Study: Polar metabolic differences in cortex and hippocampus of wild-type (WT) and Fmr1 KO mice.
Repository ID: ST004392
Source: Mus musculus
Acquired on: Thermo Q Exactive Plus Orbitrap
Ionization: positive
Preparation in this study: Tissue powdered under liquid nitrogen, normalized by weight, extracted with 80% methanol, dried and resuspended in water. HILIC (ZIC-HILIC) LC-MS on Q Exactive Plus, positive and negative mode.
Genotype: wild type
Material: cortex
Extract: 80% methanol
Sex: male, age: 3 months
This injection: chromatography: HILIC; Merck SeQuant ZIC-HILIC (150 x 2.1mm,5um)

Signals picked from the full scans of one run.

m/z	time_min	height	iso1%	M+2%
217.118	4.54	2.1e5	-	-
369.149	4.54	1.3e5	-	-
152.057	4.54	9.5e4	-	-
124.039	4.54	7.8e4	-	-
265.176	4.54	6.4e4	-	-
219.174	4.54	6.2e4	-	-
136.087	4.54	5.6e4	-	-
167.093	4.54	4.4e4	-	-
218.150	4.57	1.4e5	-	-
333.176	4.57	9.6e4	-	-
98.060	4.57	8.5e4	-	-
83.086	4.57	8.2e4	-	-
785.068	4.57	7.5e4	-	-
140.082	4.57	6.3e4	-	-
218.127	4.59	1.3e5	-	-
114.027	4.59	5.3e4	-	-
222.122	4.61	3.9e5	-	-
114.062	4.61	2.9e5	-	-
258.074	4.61	2.7e5	-	-
215.139	4.61	2.3e5	-	-
251.070	4.61	1.4e5	-	-
72.045	4.61	1.3e5	-	-
159.065	4.61	1.3e5	-	-
316.284	4.61	7.4e4	-	-
140.070	4.61	5.5e4	-	-
193.122	4.61	3.9e4	-	-
115.063	4.64	6.4e5	-	-
86.061	4.64	5.7e5	-	-
114.055	4.64	3.3e5	-	-
115.087	4.64	2.5e5	-	-
181.064	4.64	1.6e5	-	-
114.074	4.64	1.1e5	-	-
146.118	4.64	1.0e5	-	-
243.160	4.64	9.1e4	-	-
311.127	4.64	8.2e4	-	-
127.087	4.64	7.6e4	-	-
114.106	4.64	6.0e4	-	-
141.091	4.64	6.0e4	-	-
122.097	4.64	5.2e4	-	-
114.077	4.64	4.6e4	-	-
105.111	4.64	4.2e4	-	-
227.125	4.66	6.5e5	-	-
172.112	4.66	4.7e5	-	-
102.128	4.66	1.6e5	-	-
98.072	4.66	1.3e5	-	-
96.045	4.66	1.3e5	-	-
198.128	4.66	1.2e5	-	-
191.085	4.66	1.0e5	-	-
131.064	4.66	9.6e4	-	-
213.138	4.66	9.4e4	-	-
85.077	4.66	8.9e4	-	-
242.152	4.66	8.6e4	-	-
156.138	4.66	7.5e4	-	-
200.143	4.66	7.5e4	-	-
400.243	4.66	6.9e4	-	-
159.157	4.66	5.9e4	-	-
118.123	4.66	5.7e4	-	-
245.164	4.66	5.5e4	-	-
261.121	4.66	5.3e4	-	-
119.086	4.69	4.5e5	-	-
325.153	4.69	1.7e5	-	-
136.048	4.69	1.6e5	-	-
218.128	4.69	1.3e5	-	-
83.050	4.69	6.8e4	-	-
109.076	4.69	6.8e4	-	-
316.150	4.69	6.7e4	-	-
210.050	4.71	1.7e5	-	-
919.992	4.71	1.5e5	-	-
246.153	4.71	1.0e5	-	-
191.164	4.71	5.3e4	-	-
166.078	4.73	2.2e5	-	-
178.053	4.73	1.2e5	-	-
280.096	4.73	9.3e4	-	-
86.072	4.73	5.1e4	-	-
114.072	4.76	1.5e5	-	-
182.048	4.76	1.3e5	-	-
146.081	4.76	1.1e5	-	-
79.055	4.76	7.7e4	-	-
318.191	4.76	6.4e4	-	-
89.060	4.76	6.2e4	-	-
245.149	4.78	7.0e5	-	-
298.114	4.78	2.2e5	-	-
226.082	4.78	1.8e5	-	-
105.070	4.78	8.6e4	-	-
138.103	4.78	7.8e4	-	-
201.123	4.78	4.9e4	-	-
230.158	4.81	3.2e5	-	-
276.180	4.81	2.7e5	-	-
167.083	4.81	1.5e5	-	-
93.070	4.81	1.4e5	-	-
96.008	4.81	1.1e5	-	-
346.160	4.81	1.0e5	-	-
190.086	4.81	1.0e5	-	-
368.142	4.81	9.8e4	-	-
140.070	4.81	9.6e4	-	-
273.051	4.81	7.7e4	-	-
338.341	4.81	7.3e4	-	-
246.134	4.81	6.6e4	-	-
145.134	4.81	6.3e4	-	-
131.049	4.83	7.1e5	14	-
149.060	4.83	5.9e5	13	-
132.066	4.83	3.2e5	-	-
181.053	4.83	2.8e5	-	-
456.066	4.83	2.4e5	-	-
227.970	4.83	1.8e5	-	-
175.108	4.83	1.8e5	-	-
519.114	4.83	1.7e5	-	-
227.139	4.83	1.7e5	-	-
190.014	4.83	1.5e5	-	-
236.073	4.83	1.4e5	-	-
163.042	4.83	1.2e5	-	-
449.009	4.83	1.2e5	-	-
168.032	4.83	1.1e5	-	-
404.217	4.83	9.6e4	-	-
156.077	4.83	9.3e4	-	-
113.060	4.83	8.8e4	-	-
107.049	4.85	3.9e5	-	-
308.091	4.85	2.2e5	-	-
126.022	4.85	2.1e5	-	-
652.343	4.85	2.0e5	-	-
585.302	4.85	1.5e5	-	-
102.047	4.85	1.2e5	-	-
454.119	4.85	1.1e5	-	-
784.733	4.85	9.9e4	-	-
551.318	4.85	9.2e4	-	-
371.032	4.85	8.3e4	-	-
302.134	4.85	6.0e4	-	-
194.085	4.88	7.2e5	-	-
138.055	4.88	6.2e5	-	-
530.529	4.88	5.5e5	-	-
243.185	4.88	4.3e5	-	-
183.186	4.88	4.0e5	-	-
267.059	4.88	3.5e5	-	-
168.069	4.88	3.5e5	-	-
120.086	4.88	2.8e5	-	-
120.077	4.88	2.5e5	-	-
166.081	4.88	2.3e5	-	-
127.123	4.88	2.2e5	-	-
137.107	4.88	1.9e5	-	-
94.066	4.88	1.9e5	-	-
133.076	4.88	1.7e5	-	-
458.308	4.88	1.4e5	-	-
96.064	4.88	1.4e5	-	-
284.295	4.88	1.2e5	-	-
271.143	4.88	9.7e4	-	-
204.087	4.88	9.4e4	-	-
144.081	4.88	8.5e4	-	-
119.073	4.88	8.3e4	-	-
120.072	4.88	7.2e4	-	-
261.121	4.88	5.5e4	-	-
211.996	4.90	2.5e5	-	-
317.182	4.90	1.5e5	-	-
193.095	4.90	1.4e5	-	-
374.105	4.90	1.1e5	-	-
212.106	4.90	1.1e5	-	-
159.084	4.90	9.6e4	-	-
252.048	4.90	9.0e4	-	-
120.091	4.90	7.7e4	-	-
200.092	4.90	7.5e4	-	-
330.073	4.90	6.6e4	-	-
255.145	4.93	2.3e5	-	-
214.099	4.93	1.8e5	-	-
362.086	4.93	1.3e5	-	-
283.128	4.93	1.3e5	-	-
497.132	4.93	9.7e4	-	-
313.175	4.93	9.2e4	-	-
142.063	4.93	8.3e4	-	-
334.113	4.93	7.5e4	-	-
479.052	4.93	7.1e4	-	-
352.123	4.93	6.8e4	-	-
349.050	4.93	6.5e4	-	-
144.066	4.95	5.7e5	-	-
231.170	4.95	1.6e5	-	-
223.996	4.95	9.7e4	-	-
533.110	4.95	9.7e4	-	-
339.163	4.95	9.2e4	-	-
383.130	4.95	8.4e4	-	-
154.086	4.95	8.1e4	-	-
86.061	4.97	6.3e5	-	-
114.055	4.97	5.8e5	-	-
245.077	4.97	3.4e5	-	-
122.081	4.97	3.3e5	-	-
246.145	4.97	3.2e5	-	-
114.038	4.97	1.8e5	-	-
789.465	4.97	1.6e5	-	-
430.302	4.97	1.4e5	-	-
468.066	4.97	1.3e5	-	-
240.142	4.97	1.3e5	-	-
186.076	4.97	1.1e5	-	-
269.074	4.97	9.9e4	-	-
126.091	4.97	7.3e4	-	-
132.089	4.97	5.9e4	-	-
625.204	5.00	4.2e5	-	-
190.107	5.00	3.4e5	-	-
301.139	5.00	1.9e5	-	-
202.014	5.00	1.7e5	-	-
120.066	5.00	1.3e5	-	-
174.076	5.00	1.2e5	-	-
133.050	5.00	5.7e4	-	-
279.093	5.02	5.9e5	-	-
